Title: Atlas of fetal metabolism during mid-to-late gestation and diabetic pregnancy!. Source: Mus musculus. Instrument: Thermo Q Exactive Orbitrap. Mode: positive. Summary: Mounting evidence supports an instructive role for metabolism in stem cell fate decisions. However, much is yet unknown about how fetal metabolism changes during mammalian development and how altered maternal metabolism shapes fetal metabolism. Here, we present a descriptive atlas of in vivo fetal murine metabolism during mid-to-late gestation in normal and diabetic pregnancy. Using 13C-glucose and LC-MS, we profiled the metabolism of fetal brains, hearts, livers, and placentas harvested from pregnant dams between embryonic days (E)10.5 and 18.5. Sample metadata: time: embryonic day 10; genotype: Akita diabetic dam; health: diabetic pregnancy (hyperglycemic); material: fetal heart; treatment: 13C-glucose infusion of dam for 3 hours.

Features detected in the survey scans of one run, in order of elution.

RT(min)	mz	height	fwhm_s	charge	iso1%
4.44	132.113	4.5e4	38	-	-
4.44	350.143	4.1e4	44	-	-
4.44	161.092	3.7e4	38	-	-
4.44	204.103	3.0e4	41	-	-
4.49	120.102	1.6e5	15	-	-
4.49	204.112	1.1e5	25	-	-
4.49	85.028	5.1e4	15	-	-
4.49	192.065	3.9e4	25	-	-
4.49	314.135	3.7e4	31	-	-
4.49	186.221	3.4e4	62	-	-
4.49	241.079	2.8e4	34	-	-
4.49	420.178	2.8e4	22	-	-
4.49	258.133	2.0e4	31	-	-
4.49	267.133	1.8e4	31	-	-
4.54	198.087	2.4e5	41	1	15
4.54	132.118	2.2e5	28	-	-
4.54	76.076	1.4e5	34	-	-
4.54	268.139	5.5e4	35	-	-
4.54	231.073	4.1e4	31	-	-
4.54	372.148	2.6e4	38	-	-
4.54	299.134	2.6e4	19	-	-
4.54	136.075	2.2e4	31	-	-
4.54	206.139	1.8e4	12	-	-
4.60	200.175	1.5e5	22	-	-
4.60	132.143	1.2e5	50	-	-
4.60	132.122	1.1e5	25	-	-
4.60	117.139	8.6e4	19	-	-
4.60	132.095	7.5e4	50	-	-
4.60	204.162	6.3e4	22	-	-
4.60	102.066	6.0e4	28	-	-
4.60	204.201	5.9e4	32	-	-
4.60	514.311	5.3e4	38	1	31
4.60	204.086	5.3e4	35	-	-
4.60	288.122	4.4e4	44	-	-
4.60	376.231	4.2e4	38	-	-
4.60	204.081	3.9e4	25	-	-
4.60	301.247	3.6e4	44	-	-
4.60	115.087	2.8e4	16	-	-
4.60	184.060	2.3e4	41	-	-
4.60	197.980	2.0e4	22	-	-
4.60	190.061	1.9e4	31	-	-
4.60	359.216	1.8e4	25	-	-
4.60	135.066	1.7e4	19	-	-
4.60	149.117	1.7e4	34	-	-
4.65	146.081	3.1e5	44	1	9
4.65	370.232	2.3e5	38	1	15
4.65	118.100	2.2e5	9	-	-
4.65	219.097	1.1e5	47	1	19
4.65	277.175	6.1e4	28	-	-
4.65	190.082	5.4e4	35	-	-
4.65	222.107	4.0e4	41	-	-
4.65	297.126	3.0e4	16	-	-
4.65	191.102	2.6e4	25	-	-
4.65	334.221	2.3e4	22	-	-
4.65	350.191	2.0e4	19	-	-
4.65	274.175	2.0e4	25	-	-
4.70	132.096	1.9e5	41	-	-
4.70	172.096	1.6e5	50	1	10
4.70	132.141	1.4e5	22	-	-
4.70	204.113	1.3e5	41	1	25
4.70	85.028	5.5e4	13	-	-
4.70	289.117	4.1e4	44	-	-
4.70	132.094	3.5e4	41	-	-
4.70	146.165	3.3e4	59	-	-
4.70	145.049	3.0e4	34	-	-
4.70	321.201	2.7e4	22	-	-
4.70	226.118	2.3e4	127	-	-
4.70	747.268	2.2e4	13	-	-
4.70	318.153	1.8e4	38	-	-
4.70	110.071	1.8e4	34	-	-
4.70	216.086	1.7e4	41	-	-
4.75	118.120	2.2e5	16	-	-
4.75	164.091	1.9e5	41	-	-
4.75	132.086	1.8e5	32	-	-
4.75	132.106	1.5e5	41	-	-
4.75	187.107	1.5e5	38	1	10
4.75	118.068	1.2e5	16	-	-
4.75	193.094	1.1e5	69	-	-
4.75	127.123	1.0e5	19	-	-
4.75	217.118	1.0e5	62	-	-
4.75	204.132	9.6e4	34	-	-
4.75	259.103	9.0e4	38	-	-
4.75	118.095	8.9e4	60	-	-
4.75	150.051	6.4e4	16	-	-
4.75	141.065	6.1e4	35	-	-
4.75	205.121	5.9e4	31	-	-
4.75	150.106	5.6e4	16	-	-
4.75	768.396	5.1e4	31	1	47
4.75	209.068	4.7e4	44	-	-
4.75	676.206	4.4e4	38	-	-
4.75	491.252	3.0e4	25	-	-
4.75	127.050	2.8e4	72	-	-
4.75	752.401	2.2e4	25	-	-
4.75	146.117	2.2e4	22	-	-
4.75	320.180	2.1e4	19	-	-
4.75	186.148	1.8e4	19	-	-
4.81	118.052	3.4e5	38	-	-
4.81	118.081	3.3e5	13	-	-
4.81	118.090	3.1e5	38	-	-
4.81	504.322	1.7e5	47	-	-
4.81	618.390	1.5e5	28	1	40
4.81	340.294	1.4e5	19	1	19
4.81	342.310	1.4e5	19	1	28
4.81	130.050	1.2e5	57	-	-
4.81	118.104	1.0e5	22	-	-
4.81	150.008	9.6e4	25	-	-
4.81	280.138	8.6e4	31	-	-
4.81	411.357	8.5e4	28	-	-
4.81	118.078	7.8e4	25	-	-
4.81	445.163	7.2e4	91	-	-
4.81	127.061	6.3e4	44	-	-
4.81	392.147	5.3e4	41	-	-
4.81	413.372	3.9e4	25	-	-
4.81	319.053	3.9e4	28	-	-
4.81	186.160	3.9e4	13	-	-
4.81	107.967	3.8e4	25	-	-
4.81	150.076	3.2e4	31	-	-
4.81	141.113	2.7e4	154	-	-
4.81	212.178	2.6e4	28	-	-
4.81	100.112	2.6e4	78	-	-
4.81	362.216	2.3e4	22	-	-
4.81	394.188	2.2e4	25	-	-
4.86	190.107	3.4e5	242	-	-
4.86	404.205	2.3e5	16	-	-
4.86	119.083	2.0e5	35	-	-
4.86	140.034	1.9e5	44	-	-
4.86	104.053	1.8e5	28	-	-
4.86	151.057	1.0e5	25	-	-
4.86	387.178	9.6e4	35	-	-
4.86	127.073	7.5e4	32	-	-
4.86	382.199	7.4e4	122	-	-
4.86	262.128	4.7e4	50	-	-
4.86	201.195	4.4e4	22	-	-
4.86	140.045	4.3e4	32	-	-
4.86	298.292	3.8e4	35	-	-
4.86	132.124	3.6e4	25	-	-
4.86	153.068	3.4e4	25	-	-
4.86	590.358	3.2e4	34	-	-
4.86	240.108	2.8e4	41	-	-
4.86	316.141	2.5e4	16	-	-
4.86	304.247	2.3e4	41	-	-
4.86	137.059	2.2e4	22	-	-
4.86	354.284	1.8e4	41	-	-
4.91	118.091	3.5e5	35	-	-
4.91	155.045	2.0e5	50	-	-
4.91	150.039	1.0e5	22	-	-
4.91	150.064	9.2e4	28	-	-
4.91	263.159	6.3e4	25	-	-
4.91	286.158	4.4e4	34	-	-
4.91	176.139	4.0e4	19	-	-
4.91	211.144	3.3e4	59	-	-
4.91	342.201	3.1e4	144	-	-
4.91	214.126	2.7e4	66	-	-
4.91	260.148	2.2e4	57	-	-
4.96	154.072	1.8e5	35	1	13
4.96	189.086	1.5e5	38	-	-
4.96	235.164	9.0e4	25	-	-
4.96	150.010	6.1e4	22	-	-
4.96	165.065	4.7e4	28	-	-
4.96	323.137	4.6e4	28	-	-
4.96	151.055	4.4e4	28	-	-
4.96	388.189	3.6e4	22	-	-
4.96	150.071	1.8e4	16	-	-
5.02	343.188	3.4e5	53	1	16
5.02	361.145	3.3e5	25	1	12
5.02	315.157	2.9e5	76	1	16
5.02	118.121	2.6e5	12	-	-
5.02	416.183	1.1e5	25	-	-
5.02	150.107	7.2e4	19	-	-
5.02	269.087	5.8e4	38	-	-
5.02	102.055	4.4e4	54	-	-
5.02	118.066	4.1e4	22	-	-
5.02	428.079	3.8e4	16	-	-
5.02	327.007	3.6e4	86	-	-
5.02	436.116	3.5e4	44	-	-
5.02	144.080	3.4e4	22	-	-
5.02	136.042	3.4e4	22	-	-
5.02	119.016	3.2e4	16	-	-
5.07	141.029	3.2e5	35	1	6
5.07	118.071	2.4e5	41	-	-
5.07	312.094	1.0e5	19	-	-
5.07	201.040	9.7e4	31	-	-
5.07	543.233	7.5e4	16	-	-
5.07	656.147	6.7e4	50	-	-
5.07	150.036	5.7e4	16	-	-
5.07	195.087	4.7e4	82	-	-
5.07	410.122	4.5e4	22	-	-
5.07	391.134	3.6e4	32	-	-
5.07	191.110	3.4e4	107	-	-
5.07	159.076	3.2e4	57	-	-
5.07	174.148	3.1e4	35	-	-
5.07	237.195	3.0e4	241	-	-
5.07	184.063	3.0e4	32	-	-
5.07	248.112	2.7e4	35	-	-
5.07	224.127	2.5e4	38	-	-
5.07	266.087	2.5e4	63	-	-
5.07	151.111	2.4e4	38	-	-
5.07	282.270	2.3e4	28	-	-
5.07	149.117	2.0e4	57	-	-
5.12	261.084	1.7e5	25	-	-
5.12	162.112	1.5e5	35	-	-
5.12	532.190	1.2e5	19	-	-
5.12	366.130	1.2e5	19	-	-
5.12	184.071	1.0e5	31	-	-
5.12	229.154	8.1e4	32	-	-
5.12	118.093	7.9e4	69	-	-
5.12	154.049	7.2e4	32	-	-
5.12	212.014	6.9e4	16	-	-
5.12	218.102	5.4e4	50	-	-
5.12	319.114	5.2e4	38	-	-
5.12	118.067	4.7e4	25	-	-
5.12	540.176	4.1e4	19	-	-
5.12	329.004	3.1e4	247	-	-
5.12	558.132	3.1e4	13	-	-
5.12	106.050	3.0e4	32	-	-
5.12	515.201	2.9e4	35	-	-
5.12	354.116	2.7e4	13	-	-
5.12	461.033	2.6e4	38	-	-
5.17	157.060	3.5e5	31	-	-
5.17	213.123	2.0e5	63	-	-
5.17	194.048	2.0e5	28	-	-
5.17	167.045	1.8e5	44	-	-
5.17	201.022	1.7e5	35	-	-
5.17	212.105	1.6e5	28	-	-
5.17	201.127	1.1e5	38	-	-
5.17	212.103	9.7e4	44	-	-
5.17	205.081	9.2e4	53	-	-
5.17	86.060	9.1e4	50	-	-
5.17	634.165	8.3e4	41	-	-
5.17	295.128	6.5e4	44	-	-
5.17	383.216	6.4e4	64	-	-
5.17	176.128	4.7e4	63	-	-
5.17	201.067	4.5e4	25	-	-
5.17	146.060	4.5e4	32	-	-
5.17	274.105	3.9e4	44	-	-
5.17	113.046	3.8e4	31	-	-
5.17	550.146	3.0e4	16	-	-
5.17	420.197	2.8e4	54	-	-
5.17	134.076	2.8e4	22	-	-
5.17	115.039	2.4e4	19	-	-
5.17	332.184	2.4e4	41	-	-
5.17	169.060	2.3e4	32	-	-
5.17	227.113	2.2e4	28	-	-
5.17	183.101	2.1e4	22	-	-
5.17	253.044	2.1e4	22	-	-
5.17	230.102	2.0e4	41	-	-
5.17	203.183	1.9e4	25	-	-
5.23	645.104	2.9e5	44	-	-
5.23	232.094	2.8e5	22	-	-
5.23	119.070	2.2e5	31	-	-
5.23	412.138	1.8e5	28	1	15
5.23	409.082	1.8e5	25	1	17
5.23	390.131	1.7e5	35	-	-
5.23	212.058	1.5e5	44	-	-
5.23	231.097	1.3e5	31	-	-
5.23	439.052	1.2e5	35	-	-
5.23	116.107	1.2e5	28	-	-
5.23	400.243	1.2e5	278	1	25
5.23	101.060	1.1e5	35	-	-
5.23	82.989	9.9e4	31	-	-
5.23	165.031	9.2e4	35	-	-
5.23	631.108	8.5e4	35	-	-
5.23	275.101	7.3e4	32	-	-
5.23	160.060	6.6e4	28	-	-
5.23	278.247	6.4e4	50	-	-
5.23	212.108	6.2e4	64	-	-
5.23	212.052	6.2e4	31	-	-
5.23	501.055	6.0e4	41	-	-
5.23	313.174	5.7e4	127	-	-
5.23	257.149	5.6e4	202	-	-
5.23	639.087	5.3e4	35	-	-
5.23	180.086	5.2e4	31	-	-
5.23	408.086	4.9e4	22	-	-
5.23	339.094	4.2e4	19	-	-
5.23	339.057	4.1e4	35	-	-
5.23	244.117	4.1e4	76	-	-
5.23	439.182	3.8e4	25	-	-
5.23	134.100	3.8e4	25	-	-
5.23	394.091	3.5e4	16	-	-
5.23	134.122	3.3e4	22	-	-
5.23	382.091	3.2e4	38	-	-
5.23	163.060	3.1e4	22	-	-
5.23	236.149	3.1e4	32	-	-
5.23	430.067	3.0e4	28	-	-
5.23	140.070	3.0e4	22	-	-
5.23	313.090	2.9e4	13	-	-
5.23	98.097	2.8e4	25	-	-
5.23	199.169	2.6e4	44	-	-
5.23	196.080	2.5e4	60	-	-
5.23	512.145	2.5e4	28	-	-
5.23	236.112	2.4e4	73	-	-
5.23	152.128	2.4e4	47	-	-
5.23	254.101	2.3e4	32	-	-
5.23	856.189	1.9e4	31	-	-
5.28	239.007	2.3e5	41	-	-
5.28	201.044	1.5e5	29	-	-
5.28	279.029	1.4e5	35	-	-
5.28	261.143	1.2e5	44	-	-
5.28	431.063	1.2e5	35	1	21
5.28	246.109	9.6e4	22	-	-
5.28	483.044	5.4e4	28	-	-
5.28	246.133	5.2e4	35	-	-
5.28	320.109	5.0e4	25	-	-
5.28	443.052	4.8e4	19	-	-
5.28	450.094	4.6e4	47	-	-
5.28	839.131	4.1e4	32	-	-
5.28	231.062	4.1e4	35	-	-
5.28	213.112	3.6e4	41	-	-
5.28	504.159	3.6e4	19	-	-
5.28	201.075	3.4e4	19	-	-
5.28	276.143	3.2e4	38	-	-
5.28	401.184	3.2e4	16	-	-
5.28	244.074	3.2e4	32	-	-
5.28	83.049	3.1e4	25	-	-
5.28	642.150	3.1e4	32	-	-
5.28	461.188	2.7e4	22	-	-
5.28	158.044	2.4e4	31	-	-
5.28	861.111	2.2e4	28	-	-
5.33	258.119	3.0e5	29	1	14
5.33	282.082	1.3e5	35	1	20
5.33	178.107	6.9e4	29	-	-
5.33	117.102	4.2e4	28	-	-
5.33	111.021	3.7e4	28	-	-
5.33	231.122	3.5e4	50	-	-
5.33	661.077	3.5e4	35	-	-
5.33	238.128	3.1e4	35	-	-
5.33	192.086	2.8e4	32	-	-
5.33	206.066	2.7e4	47	-	-
5.33	207.123	2.3e4	112	-	-
5.33	406.180	1.7e4	41	-	-
5.33	223.096	1.7e4	16	-	-
5.38	348.140	2.7e5	25	1	18
5.38	212.105	1.5e5	35	-	-
5.38	244.092	1.4e5	32	-	-
5.38	222.096	1.2e5	38	-	-
5.38	200.974	1.0e5	38	-	-
5.38	238.107	8.3e4	54	-	-
5.38	212.111	6.5e4	38	-	-
5.38	444.136	6.4e4	29	-	-
5.38	129.102	4.0e4	28	-	-
5.38	171.101	3.9e4	38	-	-
5.38	212.067	3.6e4	38	-	-
5.38	193.118	3.6e4	22	-	-
5.38	845.142	3.4e4	38	-	-
5.38	653.089	3.2e4	35	-	-
5.38	632.111	3.1e4	32	-	-
5.38	284.169	3.1e4	13	-	-
5.38	171.137	2.5e4	75	-	-
5.38	186.185	2.3e4	35	-	-
5.38	184.133	2.3e4	25	-	-
5.38	248.094	2.2e4	22	-	-
5.38	198.112	2.0e4	50	-	-
5.38	210.075	2.0e4	31	-	-
5.38	143.106	1.9e4	64	-	-
5.44	518.175	2.8e5	19	1	16
5.44	212.128	2.0e5	50	-	-
5.44	175.071	1.7e5	35	-	-
5.44	118.071	1.5e5	35	-	-
5.44	526.160	1.2e5	19	1	28
5.44	210.043	1.1e5	35	-	-
5.44	816.218	7.4e4	41	1	61
5.44	212.073	7.3e4	35	-	-
5.44	212.118	4.9e4	41	-	-
5.44	589.218	4.8e4	38	-	-
5.44	646.107	4.7e4	41	-	-
5.44	578.175	4.0e4	22	-	-
5.44	249.144	3.4e4	16	-	-
5.44	266.122	3.3e4	54	-	-
5.44	525.164	3.0e4	13	-	-
5.44	212.137	2.9e4	129	-	-
5.44	224.185	2.8e4	112	-	-
5.44	193.133	2.8e4	164	-	-
5.44	79.532	2.7e4	13	-	-
5.44	264.060	2.5e4	38	-	-
5.44	288.143	2.3e4	28	-	-
5.44	186.076	2.2e4	31	-	-
5.44	867.127	2.1e4	19	-	-
5.49	166.107	3.1e5	22	1	7
5.49	358.105	3.1e5	32	1	22
5.49	118.050	2.1e5	35	-	-
5.49	529.217	1.8e5	19	1	18
5.49	396.107	1.3e5	22	-	-
5.49	100.039	1.2e5	35	-	-
5.49	188.091	8.7e4	38	-	-
5.49	306.190	4.5e4	22	-	-
5.49	172.036	4.4e4	28	-	-
5.49	218.113	4.3e4	41	-	-
5.49	348.201	3.8e4	25	-	-
5.49	198.123	3.5e4	31	-	-
5.49	220.154	2.6e4	66	-	-
5.49	278.122	2.4e4	31	-	-
5.49	238.074	2.4e4	25	-	-
5.49	394.188	2.1e4	35	-	-
5.54	212.084	2.1e5	54	-	-
5.54	356.217	1.9e5	25	1	18
5.54	206.138	1.4e5	44	-	-
5.54	204.086	1.1e5	41	-	-
5.54	282.119	1.0e5	25	-	-
5.54	272.088	9.3e4	19	-	-
5.54	376.116	8.9e4	42	-	-
